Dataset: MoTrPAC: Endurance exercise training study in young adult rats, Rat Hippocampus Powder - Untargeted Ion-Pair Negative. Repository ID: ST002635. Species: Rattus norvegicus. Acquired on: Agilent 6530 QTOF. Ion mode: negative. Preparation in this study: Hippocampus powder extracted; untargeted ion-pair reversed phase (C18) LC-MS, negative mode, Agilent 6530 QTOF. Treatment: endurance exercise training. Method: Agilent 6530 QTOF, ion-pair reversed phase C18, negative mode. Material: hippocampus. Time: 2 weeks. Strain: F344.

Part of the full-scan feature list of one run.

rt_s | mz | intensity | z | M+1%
820 | 648.022 | 1.1e3 | - | -
820 | 696.052 | 1.1e3 | - | -
820 | 654.036 | 1.0e3 | - | -
820 | 656.061 | 9.4e2 | - | -
821 | 277.181 | 3.1e3 | - | -
821 | 795.044 | 2.7e3 | - | -
821 | 725.035 | 2.3e3 | - | -
821 | 811.057 | 2.2e3 | - | -
821 | 847.051 | 2.1e3 | - | -
821 | 637.020 | 2.1e3 | - | -
821 | 681.024 | 1.9e3 | - | -
821 | 359.184 | 1.9e3 | - | -
821 | 430.293 | 1.6e3 | - | -
821 | 690.042 | 1.6e3 | - | -
821 | 724.043 | 1.6e3 | - | -
821 | 605.016 | 1.5e3 | - | -
821 | 850.063 | 1.4e3 | - | -
821 | 880.061 | 1.3e3 | - | -
821 | 444.161 | 1.3e3 | - | -
822 | 362.159 | 3.9e3 | - | -
822 | 805.051 | 2.2e3 | - | -
822 | 788.056 | 1.9e3 | - | -
822 | 810.060 | 1.7e3 | - | -
822 | 786.055 | 1.6e3 | - | -
822 | 866.065 | 1.4e3 | - | -
822 | 692.040 | 1.3e3 | - | -
822 | 540.316 | 1.1e3 | - | -
822 | 621.021 | 1.0e3 | - | -
823 | 831.053 | 2.3e3 | 1 | 70
823 | 719.026 | 2.3e3 | - | -
823 | 835.058 | 2.1e3 | - | -
823 | 681.015 | 2.0e3 | - | -
823 | 663.023 | 1.9e3 | - | -
823 | 838.057 | 1.8e3 | - | -
823 | 716.040 | 1.7e3 | - | -
823 | 794.065 | 1.7e3 | - | -
823 | 599.008 | 1.6e3 | - | -
823 | 818.068 | 1.6e3 | - | -
823 | 874.060 | 1.6e3 | - | -
823 | 820.049 | 1.5e3 | - | -
823 | 780.053 | 1.5e3 | - | -
823 | 852.059 | 1.5e3 | - | -
823 | 674.041 | 1.4e3 | - | -
823 | 913.074 | 1.3e3 | 1 | 67
823 | 611.019 | 1.3e3 | - | -
823 | 896.049 | 1.3e3 | - | -
823 | 597.024 | 9.6e2 | - | -
824 | 729.038 | 2.5e3 | - | -
824 | 803.052 | 2.5e3 | - | -
824 | 743.040 | 2.0e3 | - | -
824 | 705.026 | 1.9e3 | - | -
824 | 837.044 | 1.7e3 | - | -
824 | 762.051 | 1.7e3 | - | -
824 | 639.017 | 1.6e3 | - | -
824 | 873.060 | 1.6e3 | - | -
824 | 899.068 | 1.6e3 | - | -
824 | 688.050 | 1.4e3 | - | -
824 | 601.022 | 1.4e3 | - | -
824 | 615.018 | 1.2e3 | - | -
824 | 936.061 | 1.2e3 | - | -
824 | 904.074 | 1.2e3 | - | -
824 | 664.040 | 1.1e3 | - | -
824 | 921.055 | 9.7e2 | - | -
824 | 603.020 | 9.6e2 | - | -
825 | 756.055 | 1.8e3 | - | -
825 | 820.060 | 1.7e3 | - | -
825 | 887.072 | 1.7e3 | - | -
825 | 790.052 | 1.7e3 | - | -
825 | 774.044 | 1.6e3 | - | -
825 | 860.059 | 1.4e3 | - | -
825 | 889.069 | 1.4e3 | 1 | 84
825 | 862.070 | 1.4e3 | - | -
825 | 905.066 | 1.2e3 | - | -
825 | 920.067 | 1.1e3 | - | -
825 | 700.037 | 1.0e3 | - | -
826 | 141.017 | 3.8e3 | - | -
826 | 525.343 | 3.5e3 | 1 | 49
826 | 757.526 | 3.2e3 | 1 | 55
826 | 791.043 | 2.4e3 | 1 | 70
826 | 995.658 | 2.3e3 | - | -
826 | 796.497 | 2.1e3 | 1 | 46
826 | 675.023 | 2.0e3 | - | -
826 | 863.063 | 1.9e3 | - | -
826 | 835.569 | 1.7e3 | 1 | 53
826 | 112.986 | 1.7e3 | - | -
826 | 867.056 | 1.6e3 | - | -
826 | 925.647 | 1.6e3 | - | -
826 | 712.039 | 1.4e3 | - | -
826 | 728.037 | 1.4e3 | - | -
826 | 916.062 | 1.1e3 | - | -
826 | 670.029 | 1.1e3 | - | -
826 | 445.304 | 1.0e3 | - | -
826 | 571.017 | 9.9e2 | - | -
826 | 932.075 | 9.8e2 | - | -
827 | 739.042 | 2.3e3 | - | -
827 | 782.480 | 1.9e3 | 1 | 58
827 | 694.033 | 1.7e3 | - | -
827 | 804.527 | 1.7e3 | - | -
827 | 742.042 | 1.6e3 | - | -
827 | 865.063 | 1.6e3 | - | -
827 | 897.056 | 1.5e3 | - | -
827 | 844.064 | 1.4e3 | - | -
827 | 866.054 | 1.4e3 | - | -
827 | 860.070 | 1.4e3 | - | -
827 | 863.050 | 1.4e3 | - | -
827 | 567.390 | 1.4e3 | - | -
827 | 732.044 | 1.3e3 | - | -
827 | 803.533 | 1.2e3 | - | -
827 | 902.065 | 1.1e3 | - | -
827 | 680.037 | 1.1e3 | - | -
828 | 806.054 | 2.0e3 | - | -
828 | 834.051 | 2.0e3 | - | -
828 | 469.029 | 1.9e3 | - | -
828 | 763.031 | 1.8e3 | - | -
828 | 772.049 | 1.7e3 | - | -
828 | 784.054 | 1.6e3 | - | -
828 | 667.015 | 1.5e3 | - | -
828 | 882.066 | 1.3e3 | - | -
828 | 906.063 | 1.3e3 | - | -
828 | 793.527 | 1.2e3 | - | -
828 | 734.044 | 1.2e3 | - | -
828 | 898.071 | 1.2e3 | - | -
828 | 643.029 | 1.1e3 | - | -
828 | 955.051 | 1.0e3 | - | -
829 | 781.047 | 1.7e3 | - | -
829 | 794.049 | 1.7e3 | - | -
829 | 812.055 | 1.6e3 | - | -
829 | 864.064 | 1.5e3 | - | -
829 | 877.072 | 1.4e3 | - | -
829 | 706.044 | 1.3e3 | - | -
829 | 688.029 | 1.3e3 | - | -
829 | 714.027 | 1.2e3 | - | -
829 | 949.066 | 1.0e3 | - | -
829 | 609.012 | 1.0e3 | - | -
830 | 787.059 | 1.9e3 | - | -
830 | 749.033 | 1.7e3 | - | -
830 | 758.048 | 1.7e3 | - | -
830 | 814.052 | 1.6e3 | - | -
830 | 799.050 | 1.5e3 | - | -
830 | 738.048 | 1.4e3 | - | -
830 | 746.038 | 1.4e3 | - | -
830 | 826.046 | 1.3e3 | - | -
830 | 828.044 | 1.3e3 | - | -
830 | 776.055 | 1.3e3 | - | -
830 | 908.065 | 1.1e3 | - | -
831 | 733.029 | 2.6e3 | - | -
831 | 816.054 | 1.7e3 | - | -
831 | 788.062 | 1.6e3 | - | -
831 | 856.061 | 1.4e3 | - | -
831 | 838.070 | 1.4e3 | - | -
831 | 939.034 | 1.3e3 | - | -
831 | 866.066 | 1.1e3 | - | -
831 | 514.362 | 9.5e2 | - | -
832 | 824.055 | 1.6e3 | - | -
832 | 808.055 | 1.5e3 | - | -
832 | 690.043 | 1.4e3 | - | -
832 | 287.123 | 1.2e3 | - | -
832 | 684.030 | 1.0e3 | - | -
832 | 645.013 | 9.8e2 | - | -
832 | 1021.049 | 9.6e2 | - | -
833 | 699.026 | 1.5e3 | - | -
833 | 892.065 | 1.3e3 | - | -
833 | 768.046 | 1.3e3 | - | -
833 | 878.068 | 1.2e3 | - | -
833 | 872.073 | 1.2e3 | - | -
833 | 63.993 | 1.1e3 | - | -
833 | 933.050 | 1.1e3 | - | -
833 | 858.046 | 1.1e3 | - | -
834 | 367.213 | 3.8e3 | - | -
834 | 401.899 | 2.9e3 | - | -
834 | 472.004 | 1.8e3 | - | -
834 | 854.056 | 1.6e3 | - | -
834 | 829.058 | 1.4e3 | - | -
834 | 836.064 | 1.4e3 | - | -
834 | 886.059 | 1.4e3 | - | -
834 | 894.060 | 1.2e3 | - | -
834 | 486.263 | 1.1e3 | - | -
834 | 1195.040 | 9.4e2 | - | -
834 | 891.053 | 9.3e2 | - | -
835 | 426.261 | 1.5e3 | - | -
835 | 802.054 | 1.5e3 | - | -
835 | 115.921 | 1.3e3 | - | -
835 | 1165.057 | 1.3e3 | - | -
835 | 792.046 | 1.3e3 | - | -
835 | 756.052 | 1.3e3 | - | -
835 | 856.074 | 1.3e3 | - | -
835 | 911.029 | 1.2e3 | - | -
835 | 922.065 | 1.2e3 | - | -
835 | 969.046 | 1.2e3 | - | -
835 | 726.039 | 1.1e3 | - | -
835 | 912.057 | 1.0e3 | - | -
835 | 1017.051 | 9.5e2 | - | -
836 | 473.220 | 3.8e3 | - | -
836 | 327.196 | 2.2e3 | - | -
836 | 754.049 | 1.5e3 | - | -
836 | 869.068 | 1.3e3 | - | -
836 | 796.061 | 1.2e3 | - | -
836 | 923.048 | 1.2e3 | - | -
836 | 778.043 | 1.2e3 | - | -
836 | 908.078 | 1.1e3 | - | -
